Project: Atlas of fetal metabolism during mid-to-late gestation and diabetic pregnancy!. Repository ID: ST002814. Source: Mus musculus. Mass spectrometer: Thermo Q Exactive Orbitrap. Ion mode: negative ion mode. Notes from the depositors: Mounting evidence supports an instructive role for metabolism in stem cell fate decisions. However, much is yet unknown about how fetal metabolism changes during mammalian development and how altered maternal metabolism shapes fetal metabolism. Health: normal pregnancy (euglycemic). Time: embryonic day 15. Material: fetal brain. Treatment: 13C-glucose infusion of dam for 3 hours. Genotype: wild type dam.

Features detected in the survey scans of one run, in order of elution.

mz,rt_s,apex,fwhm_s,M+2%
197.962,179,2.9e4,22,-
284.087,179,2.6e4,35,-
182.996,179,2.4e4,79,-
246.960,179,1.8e4,114,-
167.044,179,1.7e4,48,-
114.956,179,1.5e4,111,-
227.066,182,1.6e5,29,-
309.111,182,6.5e4,48,-
152.045,182,2.6e4,38,-
281.088,182,2.5e4,38,-
217.002,182,2.3e4,32,-
388.134,182,1.4e4,19,-
103.042,182,1.3e4,22,-
395.147,182,1.3e4,29,-
249.048,182,1.2e4,16,-
185.026,182,1.2e4,26,-
142.994,182,1.2e4,61,-
896.595,182,1.1e4,13,-
254.079,185,6.8e4,41,-
218.017,185,4.3e4,51,-
255.087,185,3.5e4,41,-
157.060,185,2.0e4,264,-
186.148,185,1.8e4,35,-
388.207,185,1.5e4,29,-
763.556,185,1.0e4,16,-
438.153,185,1.0e4,19,-
163.070,188,1.1e5,41,-
146.080,188,6.3e4,51,-
456.233,188,5.2e4,41,-
149.045,188,3.4e4,35,-
111.007,188,3.4e4,35,-
381.131,188,2.8e4,32,-
182.045,188,2.5e4,35,-
186.039,188,1.3e4,22,-
218.091,192,8.8e4,48,-
182.954,192,8.0e4,169,-
105.934,192,5.2e4,13,-
162.066,192,3.6e4,38,-
215.066,192,3.6e4,48,-
256.076,192,2.5e4,38,-
310.114,192,2.5e4,44,-
325.106,192,1.4e4,35,-
444.200,192,1.3e4,22,-
166.080,192,1.1e4,32,-
218.067,195,6.8e4,45,-
182.935,195,6.1e4,108,-
163.016,195,6.0e4,32,-
222.076,195,2.6e4,44,-
179.033,195,2.4e4,35,-
166.060,195,2.0e4,35,-
392.118,195,1.9e4,45,-
71.048,195,1.8e4,35,-
138.940,195,1.4e4,73,-
200.002,195,1.2e4,32,-
136.006,195,1.2e4,19,-
195.032,195,1.1e4,16,-
237.054,195,1.1e4,19,-
132.011,198,1.8e5,38,-
262.066,198,6.3e4,45,-
459.193,198,5.4e4,35,-
219.099,198,3.4e4,48,-
151.011,198,1.6e4,16,-
382.180,198,1.4e4,19,-
557.326,198,1.3e4,16,-
423.142,198,1.3e4,16,-
177.039,198,1.3e4,22,-
330.998,198,9.2e3,38,-
281.097,201,2.1e5,54,-
429.189,201,1.4e5,45,-
212.001,201,8.7e4,22,-
392.067,201,6.6e4,38,-
451.171,201,5.0e4,45,-
445.197,201,4.7e4,38,-
218.187,201,3.4e4,38,-
218.058,201,2.5e4,51,-
218.119,201,2.0e4,32,-
344.145,201,2.0e4,60,-
182.976,201,1.9e4,92,-
481.176,201,1.4e4,22,-
346.048,201,1.4e4,25,-
163.060,201,1.3e4,57,-
103.013,201,1.3e4,51,-
699.670,201,1.3e4,41,-
298.912,201,1.3e4,38,-
322.106,201,1.2e4,16,-
139.013,201,1.1e4,32,-
139.974,201,1.0e4,22,-
192.101,201,9.9e3,19,-
322.075,204,7.7e4,54,-
218.093,204,7.5e4,45,-
218.139,204,6.4e4,32,-
400.052,204,4.2e4,45,-
218.088,204,3.3e4,41,-
256.058,204,3.2e4,48,-
321.079,204,2.2e4,54,-
218.081,204,2.2e4,29,-
485.197,204,1.9e4,19,-
207.086,204,1.9e4,35,-
88.010,204,1.5e4,13,-
640.276,204,1.4e4,19,-
218.126,204,1.4e4,29,-
204.912,204,1.3e4,79,-
278.040,204,1.3e4,19,-
251.164,204,1.1e4,29,-
88.039,208,8.7e4,57,-
180.040,208,6.9e4,45,-
144.028,208,6.9e4,44,-
256.092,208,5.2e4,38,-
218.135,208,4.7e4,41,-
266.088,208,2.4e4,38,-
363.139,208,1.5e4,19,-
142.085,208,1.2e4,25,-
409.180,211,1.2e5,32,-
180.032,211,7.9e4,50,-
412.191,211,2.1e4,25,-
407.144,211,1.6e4,35,-
133.059,211,1.6e4,32,-
435.196,211,1.4e4,22,-
408.113,214,1.0e5,25,-
164.001,214,9.1e4,32,-
120.995,214,3.7e4,28,-
394.090,214,2.8e4,29,-
430.094,214,2.8e4,22,-
330.085,214,2.1e4,13,-
401.158,214,2.0e4,32,-
221.029,214,1.8e4,35,-
409.127,214,1.3e4,22,-
379.013,217,9.4e4,32,-
110.974,217,8.2e4,22,-
400.090,217,5.8e4,54,-
210.984,217,5.0e4,58,-
144.065,217,5.0e4,54,-
407.108,217,3.9e4,22,-
198.953,217,3.5e4,118,-
243.079,217,2.6e4,45,-
212.052,217,2.5e4,41,-
489.099,217,1.7e4,13,-
193.026,217,1.2e4,16,-
199.132,217,9.8e3,29,-
190.016,220,1.1e5,38,-
79.955,220,7.7e4,48,-
190.006,220,4.1e4,54,-
355.023,220,3.2e4,19,-
165.959,220,3.1e4,31,-
357.095,220,2.7e4,22,-
165.995,220,2.6e4,54,-
184.952,220,2.4e4,67,-
174.054,220,2.3e4,35,-
166.047,220,2.2e4,22,-
118.021,220,1.8e4,25,-
328.105,220,1.8e4,44,-
378.009,220,1.8e4,19,-
220.935,220,1.5e4,45,-
249.999,220,1.4e4,16,-
178.992,220,1.4e4,19,-
187.998,224,1.2e5,38,-
377.104,224,8.8e4,41,-
167.016,224,4.1e4,28,-
100.002,224,3.3e4,44,-
112.039,224,2.8e4,121,-
227.991,224,2.7e4,41,-
355.059,224,2.5e4,32,-
301.071,224,2.4e4,29,-
72.991,224,2.4e4,35,-
306.025,224,1.9e4,22,-
370.953,224,1.5e4,22,-
142.049,227,6.4e4,54,-
379.170,227,5.1e4,25,-
105.045,227,5.0e4,38,-
166.073,227,4.1e4,13,-
165.992,227,4.0e4,35,-
147.064,227,3.3e4,51,-
204.032,227,2.9e4,35,-
166.045,227,2.8e4,48,-
327.083,227,2.8e4,51,-
383.111,227,1.3e4,16,-
183.027,230,6.3e4,38,-
339.981,230,5.1e4,35,-
166.039,230,4.3e4,41,-
182.899,230,3.0e4,16,-
400.159,230,2.8e4,22,-
122.023,230,2.1e4,245,-
185.027,230,2.1e4,19,-
165.961,230,1.9e4,19,-
392.136,230,1.8e4,19,-
107.048,230,1.5e4,54,-
369.131,230,1.2e4,16,-
125.059,230,1.2e4,41,-
124.039,230,1.0e4,19,-
166.024,233,4.6e4,38,-
150.021,233,4.3e4,38,-
74.023,233,3.6e4,28,-
250.074,233,2.5e4,44,-
203.031,233,2.3e4,28,-
182.949,233,2.2e4,54,-
216.086,236,1.0e5,47,-
411.107,236,4.8e4,48,-
164.046,236,3.3e4,22,-
110.034,236,3.0e4,58,-
109.039,236,3.0e4,22,-
202.070,236,2.9e4,96,-
316.119,236,2.7e4,25,-
258.919,236,2.4e4,80,-
163.038,236,2.4e4,32,-
123.055,236,2.4e4,54,-
279.066,236,2.1e4,12,-
114.935,236,2.1e4,137,-
164.084,236,1.9e4,16,-
288.045,236,1.6e4,16,-
169.015,236,1.4e4,28,-
147.043,239,1.1e5,22,-
182.969,239,5.9e4,213,-
182.929,239,3.4e4,131,-
288.088,239,3.1e4,22,-
353.113,239,3.0e4,16,-
169.060,239,2.8e4,38,-
248.053,239,2.8e4,25,-
355.096,239,2.8e4,138,-
298.158,239,2.5e4,38,-
351.131,239,2.5e4,12,-
260.128,239,2.2e4,169,-
165.067,239,2.2e4,16,-
326.123,239,1.9e4,44,-
189.054,242,2.0e5,26,-
178.016,242,1.8e5,35,-
89.016,242,1.4e5,35,-
221.011,242,1.3e5,22,-
92.009,242,1.1e5,32,-
296.098,242,9.8e4,42,-
90.035,242,9.1e4,19,-
92.057,242,7.6e4,26,-
92.037,242,6.6e4,29,-
292.139,242,5.7e4,41,-
224.021,242,5.1e4,22,-
604.030,242,4.8e4,42,-
338.035,242,4.5e4,22,-
116.958,242,4.0e4,316,-
603.779,242,3.9e4,52,-
192.065,242,3.4e4,35,-
454.147,242,2.8e4,22,-
287.988,242,2.8e4,26,-
123.945,242,2.5e4,52,-
224.081,242,2.5e4,270,-
375.157,242,1.9e4,29,-
225.086,242,1.4e4,89,-
87.007,245,1.9e5,35,14
408.139,245,1.6e5,22,-
243.966,245,1.1e5,33,-
350.107,245,9.2e4,42,-
412.101,245,8.3e4,22,-
193.060,245,7.8e4,22,-
182.971,245,7.5e4,322,-
410.155,245,6.8e4,19,-
434.139,245,5.6e4,22,-
328.043,245,5.5e4,35,-
115.019,245,5.4e4,22,-
462.171,245,5.2e4,29,-
270.974,245,5.2e4,29,-
168.057,245,3.4e4,134,-
258.078,245,3.2e4,22,-
179.054,245,2.8e4,29,-
192.996,245,2.2e4,29,-
301.139,245,1.9e4,58,-
276.930,245,1.8e4,99,-
250.977,245,1.7e4,41,-
91.242,245,1.6e4,33,-
92.043,249,1.8e5,29,-
92.056,249,1.6e5,26,-
206.045,249,1.3e5,154,-
288.984,249,9.8e4,32,-
404.129,249,8.8e4,22,-
92.044,249,8.7e4,26,-
92.039,249,8.5e4,22,-
164.056,249,6.7e4,35,-
435.087,249,5.6e4,29,-
112.021,249,5.3e4,35,-
184.966,249,5.2e4,22,-
265.043,249,4.6e4,26,-
267.058,249,4.2e4,23,-
215.046,249,4.0e4,131,-
99.007,249,3.7e4,26,-
188.938,249,3.5e4,38,-
425.118,249,3.4e4,22,-
421.166,249,3.0e4,115,-
166.956,249,2.7e4,121,-
201.056,249,2.7e4,29,-
291.995,249,2.2e4,20,-
422.071,249,2.2e4,44,-
80.010,249,2.1e4,124,-
330.129,249,2.1e4,26,-
250.035,252,1.1e5,128,-
223.038,252,1.0e5,33,-
174.039,252,8.1e4,29,-
116.927,252,7.3e4,16,-
433.071,252,6.8e4,29,-
122.966,252,6.1e4,125,-
597.023,252,3.1e4,35,-
596.772,252,3.1e4,48,-
88.978,252,2.8e4,22,-
166.029,252,2.7e4,137,-
481.191,252,2.6e4,26,-
406.144,252,2.5e4,20,-
182.945,252,2.1e4,52,-
341.078,252,2.1e4,13,-
211.007,252,2.1e4,22,-
262.143,252,2.0e4,80,-
155.106,252,1.9e4,19,-
235.081,252,1.3e4,29,-
135.064,255,1.3e5,42,-
217.034,255,1.3e5,33,-
377.140,255,5.5e4,131,-
272.017,255,3.1e4,29,-
604.281,255,3.1e4,33,-
281.034,255,1.8e4,17,-
118.021,255,1.7e4,61,-
281.053,255,1.5e4,23,-
226.082,259,1.5e5,30,-
89.029,259,1.1e5,26,-
94.048,259,5.7e4,26,-
413.165,259,5.4e4,26,-
130.068,259,5.1e4,13,-
184.966,259,5.0e4,23,-
279.037,259,4.9e4,32,-
172.060,259,4.2e4,42,-
149.054,259,3.1e4,52,-
188.059,259,2.9e4,20,-
157.011,259,2.8e4,13,-
278.069,259,2.6e4,42,-
122.071,259,2.2e4,49,-
240.142,259,2.1e4,223,-
130.101,262,8.4e4,32,-
130.040,262,6.0e4,13,-
374.155,262,5.2e4,20,-
253.085,262,4.3e4,244,-
145.012,262,4.2e4,39,-
166.060,262,3.3e4,42,-
152.021,262,2.9e4,23,-
376.170,262,2.9e4,13,-
291.087,262,2.7e4,13,-
217.051,262,2.4e4,23,-
361.148,262,2.3e4,137,-
805.709,262,2.2e4,17,-
229.092,262,2.1e4,20,-
325.966,262,1.9e4,17,-
85.003,262,1.6e4,191,-
398.085,265,8.9e4,17,-
372.103,265,8.5e4,16,-
169.016,265,8.0e4,23,-
130.080,265,8.0e4,16,-
79.955,265,6.6e4,67,-
174.075,265,6.5e4,36,-
324.164,265,5.8e4,23,-
298.022,265,5.4e4,20,-
173.982,265,3.9e4,29,-
153.000,265,3.4e4,20,-
342.012,265,2.9e4,16,-
235.038,265,2.1e4,17,-
164.033,265,1.9e4,74,-
239.063,265,1.8e4,26,-
93.045,265,1.8e4,17,-
130.074,265,1.6e4,26,-
177.032,265,1.6e4,29,-
173.091,265,1.5e4,26,-
207.076,268,1.5e5,26,-
322.112,268,6.8e4,29,-
131.082,268,6.0e4,35,-
196.071,268,4.5e4,32,-
149.043,268,3.6e4,42,-
386.118,268,3.0e4,29,-
374.118,268,2.9e4,16,-
370.090,268,2.8e4,16,-
231.097,268,2.8e4,30,-
202.015,268,2.5e4,29,-
256.092,268,2.3e4,51,-
253.118,268,2.1e4,20,-
159.028,268,1.9e4,32,-
160.948,268,1.9e4,54,-
301.999,268,1.7e4,13,-
72.991,268,1.6e4,16,-
128.017,268,1.5e4,22,-
105.018,268,1.5e4,39,-
308.072,272,1.3e5,20,-
270.100,272,1.2e5,35,-
144.974,272,7.7e4,58,-
411.125,272,6.0e4,32,-
130.105,272,5.1e4,26,-
131.044,272,3.3e4,29,-
267.082,272,3.3e4,13,-
130.076,272,2.7e4,19,-
205.089,272,2.7e4,61,-
142.085,272,2.5e4,39,-
201.111,272,2.4e4,35,-
339.121,272,2.4e4,29,-
467.221,272,2.3e4,19,-
146.964,275,1.6e5,13,-
236.003,275,1.4e5,32,-
280.077,275,1.1e5,19,-
348.089,275,9.1e4,32,18
130.125,275,6.3e4,29,-
273.075,275,5.6e4,26,-
